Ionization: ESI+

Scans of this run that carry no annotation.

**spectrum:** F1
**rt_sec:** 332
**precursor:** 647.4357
[133.0840, 40] [215.1368, 49] [485.2830, 43] [633.3284, 37] [639.8759, 54] [644.0073, 69] [644.4023, 95] [645.3201, 76] [645.3940, 150] [647.4355, 999]

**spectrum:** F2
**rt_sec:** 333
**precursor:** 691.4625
[184.0710, 208] [213.1094, 108] [517.3121, 118] [682.4085, 110] [687.4298, 118] [687.9183, 131] [688.4125, 149] [689.4023, 361] [689.8931, 149] [691.4621, 999]

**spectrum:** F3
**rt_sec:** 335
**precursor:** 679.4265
[184.0683, 403] [244.1230, 310] [245.1400, 304] [491.3126, 472] [529.2152, 335] [663.3721, 304] [667.8658, 304] [676.3798, 397] [677.3549, 999] [677.4387, 689]

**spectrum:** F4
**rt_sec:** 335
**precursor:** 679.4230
[89.0573, 139] [127.0679, 132] [295.2330, 141] [297.2403, 123] [675.8845, 153] [676.3896, 206] [676.8940, 227] [676.9252, 192] [677.3751, 419] [679.4160, 999]

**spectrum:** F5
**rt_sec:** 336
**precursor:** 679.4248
[133.0997, 128] [139.1106, 126] [184.0710, 110] [228.2063, 110] [515.3220, 157] [675.4154, 124] [676.3898, 155] [677.3689, 999] [677.4764, 187] [679.4212, 712]

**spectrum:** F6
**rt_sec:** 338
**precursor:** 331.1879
[100.1290, 65] [121.1148, 51] [141.0855, 53] [245.1982, 55] [283.0987, 72] [296.2630, 63] [307.1794, 56] [313.2720, 56] [329.1692, 70] [331.1883, 999]

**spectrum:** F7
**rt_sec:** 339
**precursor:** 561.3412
[307.2602, 300] [406.0612, 294] [421.2510, 248] [518.1919, 290] [536.1937, 310] [558.3126, 330] [558.3675, 509] [558.8318, 333] [559.3746, 999] [561.3361, 878]

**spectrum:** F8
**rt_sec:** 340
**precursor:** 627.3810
[215.1235, 157] [607.3860, 126] [623.9689, 122] [624.0337, 995] [624.3627, 222] [624.8654, 147] [625.0386, 159] [625.3802, 308] [625.8724, 139] [627.3810, 999]

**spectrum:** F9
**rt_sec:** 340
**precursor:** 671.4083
[89.0589, 175] [307.2618, 197] [421.1858, 110] [651.4158, 128] [651.9160, 113] [668.3951, 427] [668.9055, 287] [669.3951, 396] [669.9001, 166] [671.4091, 999]

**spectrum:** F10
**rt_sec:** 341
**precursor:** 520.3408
[184.0738, 999] [249.0362, 80] [406.0780, 77] [513.2918, 143] [517.3206, 229] [517.8004, 92] [518.1951, 80] [518.3345, 79] [518.3842, 65] [520.3419, 610]

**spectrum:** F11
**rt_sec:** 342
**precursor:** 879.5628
[133.0842, 112] [249.0384, 102] [868.0322, 138] [875.5239, 111] [876.4942, 185] [876.5442, 103] [877.0231, 85] [877.5250, 212] [877.9906, 91] [879.5626, 999]

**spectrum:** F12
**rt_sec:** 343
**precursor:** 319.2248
[147.0837, 101] [198.1460, 101] [209.0445, 161] [213.1589, 131] [221.1034, 108] [260.1047, 101] [301.2081, 377] [317.0612, 101] [317.2028, 111] [319.2261, 999]

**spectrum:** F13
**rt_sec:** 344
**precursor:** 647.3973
[331.1382, 274] [332.1612, 169] [333.1474, 714] [334.1572, 497] [335.1527, 239] [351.1606, 999] [611.3849, 289] [612.3902, 265] [644.3769, 195] [645.3802, 348]

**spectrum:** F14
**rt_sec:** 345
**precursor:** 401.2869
[115.9584, 119] [133.9734, 40] [281.2455, 50] [294.1644, 38] [366.9935, 72] [376.9992, 50] [379.1060, 41] [399.2536, 51] [399.2982, 56] [401.2889, 999]

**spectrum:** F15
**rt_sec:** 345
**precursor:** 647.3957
[189.0386, 152] [307.2588, 306] [331.1595, 137] [333.1509, 999] [334.1576, 192] [351.1631, 772] [611.3721, 317] [613.3513, 150] [629.4067, 201] [645.3915, 346]

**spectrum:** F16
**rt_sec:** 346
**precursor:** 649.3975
[333.1524, 546] [351.1614, 320] [629.3997, 160] [646.3884, 388] [646.8897, 340] [647.3431, 507] [647.3995, 388] [647.4381, 341] [647.8799, 190] [649.3940, 999]

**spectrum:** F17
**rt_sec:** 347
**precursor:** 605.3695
[307.2622, 339] [377.1486, 72] [455.2396, 80] [583.4141, 73] [585.3740, 171] [585.8688, 101] [602.3538, 315] [602.8609, 230] [603.3799, 460] [605.3719, 999]

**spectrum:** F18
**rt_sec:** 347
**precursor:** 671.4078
[307.2752, 135] [651.4124, 94] [659.4008, 75] [667.3640, 81] [668.3975, 111] [668.8896, 80] [668.9167, 73] [669.3934, 289] [669.9009, 101] [671.4068, 999]

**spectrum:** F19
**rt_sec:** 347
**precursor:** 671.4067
[215.1265, 106] [271.1654, 85] [307.2628, 173] [345.1805, 79] [651.4114, 134] [668.3926, 121] [668.8931, 221] [669.3962, 172] [669.8893, 173] [671.4089, 999]

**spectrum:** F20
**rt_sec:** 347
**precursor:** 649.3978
[307.2688, 253] [308.2697, 125] [645.4332, 84] [646.3917, 260] [646.4161, 241] [646.8928, 198] [646.9332, 99] [647.0129, 80] [647.3720, 467] [649.3918, 999]

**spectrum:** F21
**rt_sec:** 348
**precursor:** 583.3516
[85.0649, 250] [89.0564, 223] [133.0847, 477] [177.1142, 276] [307.2633, 825] [308.2638, 241] [566.3116, 214] [580.3445, 999] [580.8582, 406] [581.3443, 892]

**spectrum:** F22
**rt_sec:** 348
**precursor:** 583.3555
[89.0573, 46] [133.0864, 40] [307.2640, 168] [308.2685, 66] [563.3609, 42] [579.3447, 42] [580.3491, 207] [580.8532, 120] [581.3527, 225] [583.3549, 999]

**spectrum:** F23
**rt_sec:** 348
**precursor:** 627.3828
[133.0933, 96] [307.2644, 240] [308.2683, 135] [607.3447, 99] [624.0306, 478] [624.3721, 261] [624.8690, 166] [625.3715, 310] [625.8716, 118] [627.3831, 999]

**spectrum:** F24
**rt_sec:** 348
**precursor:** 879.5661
[227.1252, 36] [517.8257, 35] [875.5355, 89] [876.1593, 38] [876.4879, 56] [876.5629, 48] [877.0298, 42] [877.5448, 139] [877.9732, 36] [879.5672, 999]

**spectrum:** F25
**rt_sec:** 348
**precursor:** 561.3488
[113.0601, 389] [245.1384, 305] [245.2311, 330] [263.2374, 389] [307.2606, 374] [328.2339, 256] [558.3351, 999] [558.8410, 591] [559.3300, 758] [559.3830, 974]

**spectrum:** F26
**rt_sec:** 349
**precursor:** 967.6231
[89.0614, 40] [215.1384, 37] [765.1342, 25] [869.5877, 23] [963.5905, 44] [963.6521, 27] [964.5330, 33] [964.5929, 35] [965.5936, 78] [967.6201, 999]

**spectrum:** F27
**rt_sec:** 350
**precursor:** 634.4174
[154.0845, 531] [172.1015, 245] [215.1282, 300] [454.3529, 999] [455.3574, 398] [623.3516, 223] [623.8475, 163] [631.4006, 601] [632.3729, 423] [632.4294, 178]

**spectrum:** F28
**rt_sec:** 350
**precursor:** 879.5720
[191.1010, 36] [233.0714, 42] [243.1412, 37] [426.1873, 38] [582.3531, 38] [781.5313, 42] [875.4777, 85] [876.5295, 41] [877.5502, 131] [879.5654, 999]

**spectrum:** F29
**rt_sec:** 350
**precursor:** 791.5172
[201.1080, 78] [307.2575, 95] [399.2187, 78] [693.4870, 102] [729.9337, 81] [787.4757, 175] [788.4414, 81] [788.5052, 140] [789.4637, 272] [791.5096, 999]

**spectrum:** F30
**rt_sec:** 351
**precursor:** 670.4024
[133.0843, 256] [293.0733, 261] [307.2674, 338] [667.3843, 604] [667.4448, 430] [667.8598, 261] [668.3888, 999] [668.4517, 307] [668.8842, 440] [670.4010, 738]

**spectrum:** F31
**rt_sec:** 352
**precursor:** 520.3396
[104.1046, 263] [124.9978, 92] [166.0627, 74] [184.0737, 589] [185.0754, 71] [263.2392, 86] [517.3080, 134] [517.8209, 100] [518.3269, 69] [520.3419, 999]

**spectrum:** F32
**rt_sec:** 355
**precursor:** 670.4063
[133.0852, 266] [279.2272, 310] [323.2585, 376] [627.2240, 246] [667.3837, 543] [667.4289, 333] [667.9032, 360] [668.4020, 273] [668.8984, 276] [670.3983, 999]

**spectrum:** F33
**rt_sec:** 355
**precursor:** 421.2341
[95.0825, 97] [146.9808, 94] [184.9279, 74] [249.1513, 80] [319.1487, 90] [322.1455, 94] [343.1600, 109] [351.1834, 78] [358.0954, 76] [421.2340, 999]

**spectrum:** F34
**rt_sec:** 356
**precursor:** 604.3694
[99.0439, 132] [177.1098, 127] [307.2635, 237] [323.2597, 452] [324.2587, 138] [425.3484, 259] [601.3852, 509] [601.8547, 141] [602.3596, 195] [604.3644, 999]

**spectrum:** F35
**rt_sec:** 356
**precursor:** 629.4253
[133.0834, 48] [177.1087, 57] [323.2552, 48] [333.1645, 85] [333.2050, 49] [335.2187, 85] [626.3726, 388] [626.8760, 212] [627.3781, 366] [629.4249, 999]

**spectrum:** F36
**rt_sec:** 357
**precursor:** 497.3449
[89.0599, 23] [184.0734, 248] [199.0712, 23] [231.0523, 22] [245.1360, 30] [307.2623, 24] [494.3056, 54] [494.7964, 33] [495.3384, 66] [497.3467, 999]

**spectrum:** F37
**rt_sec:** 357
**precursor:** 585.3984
[261.2215, 31] [279.2300, 55] [307.2554, 33] [307.2813, 38] [582.3505, 314] [582.8541, 198] [583.2298, 29] [583.3562, 200] [583.8553, 141] [585.3983, 999]

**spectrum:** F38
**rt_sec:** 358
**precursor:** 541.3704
[133.0939, 44] [167.1453, 56] [262.8182, 44] [279.2308, 45] [323.2538, 75] [538.3268, 206] [538.8204, 149] [539.3328, 349] [539.8326, 69] [541.3723, 999]

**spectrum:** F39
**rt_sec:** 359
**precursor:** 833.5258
[117.0894, 69] [184.0762, 80] [389.2063, 78] [745.4255, 77] [829.4933, 63] [830.4582, 116] [831.4531, 65] [831.5273, 121] [831.9552, 94] [833.5250, 999]

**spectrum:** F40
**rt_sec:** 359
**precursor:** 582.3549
[89.0596, 999] [105.0681, 402] [110.1078, 305] [307.2648, 396] [323.2605, 487] [579.3519, 890] [579.8369, 591] [580.3115, 360] [580.3568, 292] [580.8356, 299]

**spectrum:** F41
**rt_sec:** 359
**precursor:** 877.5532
[265.1423, 94] [283.1530, 124] [301.1532, 88] [521.3927, 63] [545.2925, 60] [863.4775, 72] [874.5225, 63] [875.4899, 57] [875.5513, 104] [877.5513, 999]

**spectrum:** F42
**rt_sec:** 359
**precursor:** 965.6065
[205.0147, 54] [487.2992, 52] [539.5458, 49] [961.5500, 57] [961.6104, 72] [961.6459, 66] [962.1022, 62] [962.5861, 55] [963.5922, 73] [965.6028, 999]

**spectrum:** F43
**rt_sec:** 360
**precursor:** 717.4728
[179.1065, 44] [215.1273, 44] [323.2570, 63] [666.8797, 65] [714.4235, 107] [714.9272, 77] [715.4283, 192] [715.8535, 41] [715.9303, 73] [717.4750, 999]

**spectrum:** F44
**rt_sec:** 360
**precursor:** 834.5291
[89.0578, 153] [215.1274, 299] [499.1785, 184] [563.2379, 191] [633.5517, 153] [830.5471, 153] [831.4759, 324] [831.5322, 191] [832.4816, 237] [834.5194, 999]

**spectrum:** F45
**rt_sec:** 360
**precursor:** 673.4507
[207.1340, 25] [307.2658, 54] [451.2157, 26] [486.3427, 46] [656.4141, 31] [670.3928, 120] [670.9082, 145] [671.4155, 122] [671.9128, 30] [673.4490, 999]

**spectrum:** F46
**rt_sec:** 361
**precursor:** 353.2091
[95.0681, 126] [113.9656, 82] [171.1157, 88] [176.0070, 77] [251.0647, 77] [253.0834, 120] [271.1136, 79] [281.1216, 88] [344.6949, 85] [353.2100, 999]

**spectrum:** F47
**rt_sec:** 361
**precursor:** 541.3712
[89.0584, 19] [135.1150, 17] [177.1086, 18] [227.2012, 28] [307.2628, 37] [521.2561, 17] [538.3308, 74] [538.8135, 36] [539.3506, 109] [541.3700, 999]

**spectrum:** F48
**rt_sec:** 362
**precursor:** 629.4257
[89.0573, 38] [133.0943, 38] [243.1335, 41] [351.1647, 50] [353.1859, 44] [369.2019, 41] [377.2821, 46] [626.3815, 105] [627.3890, 193] [629.4216, 999]

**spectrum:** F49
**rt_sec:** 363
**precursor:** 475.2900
[227.2003, 528] [431.1530, 141] [449.1614, 110] [454.1638, 195] [472.2724, 129] [472.3583, 105] [472.7792, 184] [473.2913, 150] [473.3452, 277] [475.2859, 999]

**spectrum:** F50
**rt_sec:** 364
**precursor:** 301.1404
[125.0975, 89] [161.0607, 97] [168.0579, 127] [173.9653, 108] [186.1160, 100] [229.1199, 89] [266.1216, 84] [293.1959, 119] [298.6960, 84] [301.1381, 999]

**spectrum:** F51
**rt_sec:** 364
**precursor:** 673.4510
[89.0578, 20] [105.0653, 21] [307.2586, 32] [326.3073, 17] [344.1664, 18] [670.4158, 49] [670.9302, 22] [671.4174, 109] [671.9042, 29] [673.4493, 999]

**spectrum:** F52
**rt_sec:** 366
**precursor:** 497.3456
[111.0776, 15] [184.0717, 103] [307.2610, 30] [477.3438, 25] [478.3327, 14] [482.3795, 16] [495.3026, 24] [495.3404, 27] [495.8026, 22] [497.3452, 999]

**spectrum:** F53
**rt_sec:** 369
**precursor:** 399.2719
[113.9610, 42] [115.9583, 104] [133.9662, 38] [263.1291, 34] [294.1175, 29] [356.9949, 46] [366.9968, 56] [376.9982, 53] [397.2693, 32] [399.2716, 999]

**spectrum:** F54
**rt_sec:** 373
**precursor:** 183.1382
[90.9479, 266] [99.9342, 122] [130.9655, 230] [131.9727, 135] [141.9597, 999] [155.9735, 160] [159.9693, 935] [160.9715, 106] [177.9819, 160] [183.1378, 567]

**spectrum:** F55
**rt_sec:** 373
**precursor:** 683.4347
[121.0743, 15] [133.0851, 24] [184.0721, 16] [518.4083, 35] [597.3243, 35] [647.4027, 23] [680.3973, 27] [681.4061, 30] [681.9063, 22] [683.4335, 999]

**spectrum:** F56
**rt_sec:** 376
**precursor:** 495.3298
[104.1070, 93] [133.1027, 22] [184.0737, 197] [185.0776, 30] [189.0517, 20] [313.2713, 29] [322.1394, 24] [478.3423, 26] [493.3276, 39] [495.3300, 999]

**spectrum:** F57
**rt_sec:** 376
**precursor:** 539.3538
[89.0583, 37] [133.0844, 27] [189.1181, 27] [268.2218, 25] [307.2719, 28] [521.3315, 31] [536.3190, 57] [537.2416, 49] [537.3426, 67] [539.3517, 999]

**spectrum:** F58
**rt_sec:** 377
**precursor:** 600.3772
[89.0584, 105] [133.0918, 58] [177.1120, 105] [307.2639, 52] [589.3688, 61] [597.3663, 317] [597.9052, 122] [598.3334, 50] [598.4004, 86] [600.3771, 999]

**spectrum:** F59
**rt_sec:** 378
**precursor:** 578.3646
[89.0562, 87] [133.0845, 262] [205.0176, 71] [323.2588, 68] [567.3752, 69] [568.8358, 77] [575.4133, 784] [575.8834, 143] [576.4134, 405] [578.3657, 999]

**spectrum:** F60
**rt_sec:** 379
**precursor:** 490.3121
[89.0584, 72] [133.0851, 75] [177.1127, 44] [479.3208, 29] [487.3063, 132] [487.3585, 64] [487.8052, 106] [488.3069, 40] [488.3558, 32] [490.3117, 999]

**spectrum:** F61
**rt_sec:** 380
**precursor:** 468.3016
[89.0581, 79] [133.0847, 71] [155.1025, 27] [177.1106, 60] [188.1040, 46] [232.1306, 26] [465.2917, 118] [465.7930, 152] [466.2960, 59] [468.2988, 999]

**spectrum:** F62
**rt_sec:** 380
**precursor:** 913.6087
[133.0867, 8] [177.1095, 7] [909.6575, 39] [910.6544, 17] [911.6384, 9] [913.6101, 999]

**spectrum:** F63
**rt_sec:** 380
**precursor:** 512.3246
[89.0577, 102] [133.0826, 63] [177.1134, 66] [221.1392, 47] [327.1970, 66] [509.3130, 206] [509.8126, 113] [510.3250, 100] [510.4077, 48] [512.3240, 999]

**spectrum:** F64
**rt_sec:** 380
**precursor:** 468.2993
[89.0583, 110] [133.0845, 57] [166.0875, 42] [177.1118, 74] [210.1181, 36] [373.2197, 51] [457.3026, 38] [465.2910, 119] [465.7909, 156] [468.2986, 999]

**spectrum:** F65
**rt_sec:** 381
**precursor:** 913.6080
[89.0590, 9] [133.0864, 6] [177.1105, 7] [909.6541, 35] [910.5649, 7] [910.6589, 13] [911.1023, 7] [911.5151, 7] [911.5740, 7] [913.6069, 999]

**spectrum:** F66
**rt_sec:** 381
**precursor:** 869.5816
[865.6311, 20] [866.6379, 12] [867.5083, 8] [867.5555, 9] [869.5830, 999]

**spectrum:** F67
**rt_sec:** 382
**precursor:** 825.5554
[89.0567, 6] [133.0806, 7] [184.0711, 11] [377.7405, 6] [821.5999, 15] [822.4818, 5] [822.6062, 11] [823.4554, 5] [823.5027, 9] [825.5558, 999]

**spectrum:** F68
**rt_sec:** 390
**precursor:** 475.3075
[85.0998, 18] [89.0587, 88] [133.0887, 50] [177.1131, 34] [325.2715, 26] [472.2973, 57] [472.3368, 30] [472.8018, 29] [473.3454, 999] [475.3086, 360]

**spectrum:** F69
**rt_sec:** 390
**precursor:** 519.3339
[89.0585, 54] [133.0840, 61] [177.1129, 75] [184.0705, 74] [221.1417, 37] [325.2741, 54] [516.3221, 87] [516.8248, 92] [517.3706, 999] [519.3340, 613]

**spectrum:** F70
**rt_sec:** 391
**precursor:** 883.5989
[177.1137, 17] [215.1315, 14] [879.5738, 13] [879.6541, 49] [880.4897, 14] [880.5679, 14] [880.6411, 24] [881.4806, 13] [881.5886, 34] [883.5969, 999]

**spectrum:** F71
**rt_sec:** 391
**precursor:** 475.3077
[85.0980, 34] [87.0430, 33] [89.0588, 147] [133.0863, 117] [177.1124, 61] [249.0549, 31] [472.2987, 123] [472.8057, 42] [473.3443, 999] [475.3051, 687]

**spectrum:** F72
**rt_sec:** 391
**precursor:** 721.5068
[117.0873, 20] [147.0385, 23] [399.2430, 21] [717.4769, 74] [717.9582, 53] [718.4774, 181] [718.9346, 42] [719.4423, 84] [719.4880, 66] [721.5101, 999]

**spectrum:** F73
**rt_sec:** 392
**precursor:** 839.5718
[133.0863, 9] [184.0734, 13] [199.1312, 11] [835.6176, 27] [836.5473, 17] [836.6243, 17] [837.5475, 20] [837.6207, 9] [837.9981, 10] [839.5700, 999]

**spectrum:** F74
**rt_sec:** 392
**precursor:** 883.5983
[289.1799, 12] [383.1959, 11] [879.5450, 23] [879.6335, 18] [880.5256, 15] [880.5659, 19] [880.6447, 20] [881.4406, 12] [881.5732, 34] [883.5964, 999]

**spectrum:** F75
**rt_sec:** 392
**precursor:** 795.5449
[319.1811, 15] [729.9432, 18] [791.4254, 12] [791.4991, 16] [791.9934, 14] [792.6126, 16] [793.3794, 15] [793.4745, 16] [793.5497, 16] [795.5447, 999]

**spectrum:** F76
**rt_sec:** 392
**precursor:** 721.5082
[177.1109, 22] [205.0169, 32] [696.4012, 24] [717.4763, 96] [717.9557, 30] [718.4796, 255] [718.5633, 20] [719.4027, 23] [719.4854, 168] [721.5082, 999]

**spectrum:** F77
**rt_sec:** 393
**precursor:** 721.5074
[133.0862, 22] [184.0684, 14] [205.0143, 16] [307.2568, 20] [717.4710, 106] [717.9502, 18] [718.4846, 258] [719.4340, 48] [719.4874, 107] [721.5068, 999]

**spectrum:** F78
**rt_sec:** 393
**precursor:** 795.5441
[184.0739, 12] [215.1230, 10] [313.2763, 8] [468.3669, 8] [791.4687, 9] [791.5856, 22] [791.9960, 11] [792.6043, 10] [793.4816, 11] [795.5448, 999]

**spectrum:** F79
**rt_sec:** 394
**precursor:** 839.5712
[184.0748, 9] [261.0348, 11] [835.0185, 10] [835.5377, 15] [835.6160, 23] [836.0236, 9] [836.6214, 9] [837.4850, 10] [837.5594, 11] [839.5698, 999]

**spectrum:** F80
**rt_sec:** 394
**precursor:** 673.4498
[133.0838, 20] [178.1134, 22] [205.0093, 26] [275.0538, 19] [279.2232, 21] [369.2089, 19] [375.2115, 21] [670.9066, 26] [671.4236, 47] [673.4492, 999]

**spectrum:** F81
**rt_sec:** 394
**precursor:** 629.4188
[89.0640, 19] [133.0817, 32] [199.1255, 15] [467.3871, 19] [626.3867, 35] [626.8941, 19] [626.9211, 32] [627.4053, 31] [627.4593, 17] [629.4218, 999]

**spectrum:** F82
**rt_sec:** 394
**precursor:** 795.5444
[133.0867, 11] [184.0708, 10] [791.5029, 12] [791.5896, 22] [792.4854, 14] [792.6083, 9] [793.3947, 8] [793.5150, 13] [793.9776, 7] [795.5447, 999]

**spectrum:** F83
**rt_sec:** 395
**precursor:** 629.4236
[89.0586, 18] [133.0857, 13] [301.2728, 14] [331.1686, 22] [407.2365, 18] [608.8545, 20] [626.3694, 16] [626.8898, 30] [627.3782, 52] [629.4226, 999]

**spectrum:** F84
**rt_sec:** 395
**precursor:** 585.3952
[89.0596, 20] [133.0847, 26] [166.0878, 16] [177.1065, 17] [582.3621, 25] [582.8778, 31] [583.3378, 18] [583.3949, 25] [583.8529, 12] [585.3966, 999]

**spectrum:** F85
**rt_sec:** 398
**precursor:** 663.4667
[133.0845, 5] [177.1103, 7] [184.0736, 8] [307.2639, 12] [659.9047, 7] [660.4072, 8] [661.4299, 10] [663.4656, 999]

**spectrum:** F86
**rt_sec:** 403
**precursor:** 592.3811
[85.0985, 33] [89.0580, 40] [133.0854, 128] [177.1113, 45] [221.1393, 35] [589.4285, 989] [589.8841, 83] [590.4305, 414] [590.8802, 39] [592.3812, 999]

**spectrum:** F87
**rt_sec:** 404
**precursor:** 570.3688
[89.0584, 58] [133.0858, 56] [177.1115, 51] [221.1313, 28] [553.4376, 46] [559.3768, 27] [567.3665, 73] [567.8660, 50] [568.3853, 62] [570.3651, 999]

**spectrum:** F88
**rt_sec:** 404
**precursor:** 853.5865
[89.0599, 10] [227.2043, 10] [249.0438, 9] [849.5505, 11] [849.6299, 22] [850.5444, 13] [850.5882, 10] [850.6362, 19] [851.5643, 18] [853.5880, 999]

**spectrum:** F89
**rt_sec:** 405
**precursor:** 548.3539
[85.0998, 33] [89.0596, 109] [133.0863, 84] [177.1117, 50] [183.2106, 28] [545.3556, 178] [545.4022, 811] [545.8710, 55] [546.4050, 341] [548.3542, 999]

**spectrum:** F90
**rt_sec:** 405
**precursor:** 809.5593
[184.0738, 9] [334.1498, 8] [805.5441, 11] [805.5936, 11] [806.5319, 16] [807.0735, 9] [807.4950, 15] [807.5449, 11] [807.9852, 8] [809.5610, 999]

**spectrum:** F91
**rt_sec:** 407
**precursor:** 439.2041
[89.0589, 57] [133.0846, 56] [307.1142, 52] [309.1317, 38] [325.1292, 39] [398.1819, 40] [414.1960, 56] [416.1883, 999] [417.1920, 220] [434.2020, 82]

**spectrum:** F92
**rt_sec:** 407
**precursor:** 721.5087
[184.0732, 19] [359.1835, 7] [397.2073, 7] [423.2507, 6] [661.4088, 9] [703.9119, 8] [718.4595, 11] [719.4463, 18] [719.4886, 11] [721.5070, 999]

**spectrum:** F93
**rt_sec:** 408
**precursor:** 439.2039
[133.0859, 70] [307.1134, 42] [309.1315, 47] [398.1740, 46] [414.1930, 71] [416.1891, 999] [417.1903, 220] [418.1985, 61] [421.3492, 92] [434.1973, 70]

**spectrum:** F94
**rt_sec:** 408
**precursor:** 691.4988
[184.0797, 10] [188.1053, 10] [308.2539, 9] [387.2135, 14] [687.4387, 30] [687.9440, 153] [688.4464, 111] [688.9426, 39] [689.4490, 26] [691.4969, 999]

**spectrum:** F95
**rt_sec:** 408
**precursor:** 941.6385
[249.0418, 8] [297.1681, 7] [303.2379, 7] [937.5308, 7] [937.6893, 27] [938.5667, 13] [938.6755, 20] [939.4805, 7] [939.6146, 11] [941.6399, 999]

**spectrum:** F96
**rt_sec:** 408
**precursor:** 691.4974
[89.0586, 21] [387.2203, 13] [687.4503, 14] [687.9414, 155] [688.3655, 9] [688.4436, 80] [688.9424, 25] [689.4447, 22] [689.4800, 28] [691.4965, 999]

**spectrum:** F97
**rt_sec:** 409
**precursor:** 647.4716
[89.0582, 23] [133.0862, 23] [211.0817, 12] [283.2642, 20] [643.4105, 32] [643.9183, 244] [644.4170, 124] [644.9188, 43] [645.4225, 25] [647.4703, 999]

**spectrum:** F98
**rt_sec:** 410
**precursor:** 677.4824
[89.0561, 8] [133.0838, 12] [184.0729, 15] [271.2636, 8] [659.4075, 8] [673.9227, 13] [674.4001, 13] [675.3881, 17] [675.4769, 11] [677.4807, 999]

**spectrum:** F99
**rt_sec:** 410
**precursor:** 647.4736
[89.0591, 22] [221.1374, 13] [270.3132, 11] [283.2659, 13] [643.4094, 12] [643.9143, 224] [644.4195, 134] [644.9191, 46] [645.4449, 30] [647.4705, 999]

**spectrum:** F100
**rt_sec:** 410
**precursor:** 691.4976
[133.0862, 13] [184.0695, 9] [283.2609, 16] [283.2881, 9] [687.4398, 30] [687.9385, 143] [688.4415, 49] [689.4401, 14] [689.4877, 18] [691.4975, 999]

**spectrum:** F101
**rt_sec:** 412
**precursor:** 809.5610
[805.5303, 13] [805.6064, 23] [806.0067, 6] [806.6071, 11] [807.5382, 10] [809.5601, 999]

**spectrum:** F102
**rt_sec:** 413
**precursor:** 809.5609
[89.0569, 5] [805.5038, 10] [805.6037, 16] [806.0218, 6] [806.5909, 6] [807.5381, 9] [809.5607, 999]

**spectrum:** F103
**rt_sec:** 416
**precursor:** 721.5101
[184.0710, 10] [309.2810, 17] [525.2911, 5] [717.4536, 5] [717.9592, 12] [719.4514, 7] [719.4964, 9] [721.5071, 999]

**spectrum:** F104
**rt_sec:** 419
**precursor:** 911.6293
[113.1303, 8] [177.1122, 5] [709.4351, 7] [907.5905, 37] [907.6695, 21] [908.5970, 31] [908.6686, 12] [909.5931, 17] [909.6746, 6] [911.6287, 999]

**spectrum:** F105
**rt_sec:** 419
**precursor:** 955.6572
[133.0839, 6] [237.1397, 7] [283.2623, 8] [395.3632, 7] [950.4122, 7] [951.6269, 83] [951.7052, 29] [952.6298, 59] [953.6291, 21] [955.6553, 999]

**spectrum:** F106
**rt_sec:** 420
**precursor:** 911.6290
[89.0569, 8] [287.0564, 6] [395.3667, 6] [907.5916, 72] [907.6688, 13] [908.5998, 43] [908.6698, 13] [909.6068, 24] [911.6274, 999]

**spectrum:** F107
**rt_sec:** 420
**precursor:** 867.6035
[825.5236, 7] [826.5126, 5] [855.1442, 6] [863.5751, 29] [863.6459, 7] [864.5771, 22] [864.6573, 10] [865.5860, 25] [867.6015, 999]

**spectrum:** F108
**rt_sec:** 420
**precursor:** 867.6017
[89.0590, 7] [863.5713, 40] [863.6544, 16] [864.5685, 27] [864.6498, 12] [865.5767, 11] [867.6030, 999]

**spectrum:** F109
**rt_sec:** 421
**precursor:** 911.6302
[89.0624, 7] [309.2793, 6] [583.3524, 6] [907.5261, 7] [907.6010, 68] [907.6736, 21] [908.5913, 41] [908.6843, 21] [909.5893, 19] [911.6290, 999]

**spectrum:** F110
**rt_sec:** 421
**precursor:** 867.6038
[863.5788, 41] [863.6503, 27] [864.5735, 39] [864.6602, 13] [865.5789, 18] [867.6019, 999]

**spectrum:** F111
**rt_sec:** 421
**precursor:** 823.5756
[89.0574, 7] [133.0831, 7] [184.0733, 17] [248.0323, 6] [819.5459, 37] [819.6262, 25] [820.5468, 30] [821.5513, 25] [823.5750, 999]

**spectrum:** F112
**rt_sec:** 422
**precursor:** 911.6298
[113.1301, 6] [215.1283, 7] [625.3485, 6] [907.5947, 84] [907.6717, 17] [908.4675, 5] [908.5995, 52] [909.5175, 7] [909.6061, 32] [911.6288, 999]

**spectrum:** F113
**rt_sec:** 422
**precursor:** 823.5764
[184.0725, 6] [819.5418, 22] [819.6262, 16] [820.5501, 30] [820.6066, 11] [821.5634, 15] [823.5762, 999]

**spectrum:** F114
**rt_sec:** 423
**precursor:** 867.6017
[89.0571, 8] [863.5709, 38] [863.6470, 12] [864.0137, 6] [864.5710, 46] [864.6575, 6] [865.5762, 20] [867.6019, 999]

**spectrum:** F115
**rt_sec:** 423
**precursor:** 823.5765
[184.0747, 7] [309.2880, 5] [819.5451, 33] [819.6339, 15] [820.5465, 33] [820.6221, 8] [821.4866, 11] [821.5524, 11] [823.5751, 999]

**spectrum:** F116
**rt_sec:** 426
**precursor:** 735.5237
[133.0868, 6] [731.5031, 12] [731.9587, 6] [732.4903, 22] [733.4598, 9] [733.5011, 18] [735.5228, 999]

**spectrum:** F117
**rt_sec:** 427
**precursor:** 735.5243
[89.0583, 8] [133.0815, 6] [591.8297, 7] [731.4916, 13] [732.4141, 7] [732.4911, 20] [733.4296, 6] [733.5006, 20] [735.5235, 999]

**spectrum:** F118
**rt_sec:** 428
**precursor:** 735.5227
[133.0851, 8] [731.4909, 17] [732.4984, 24] [732.5781, 6] [733.4967, 27] [735.5233, 999]
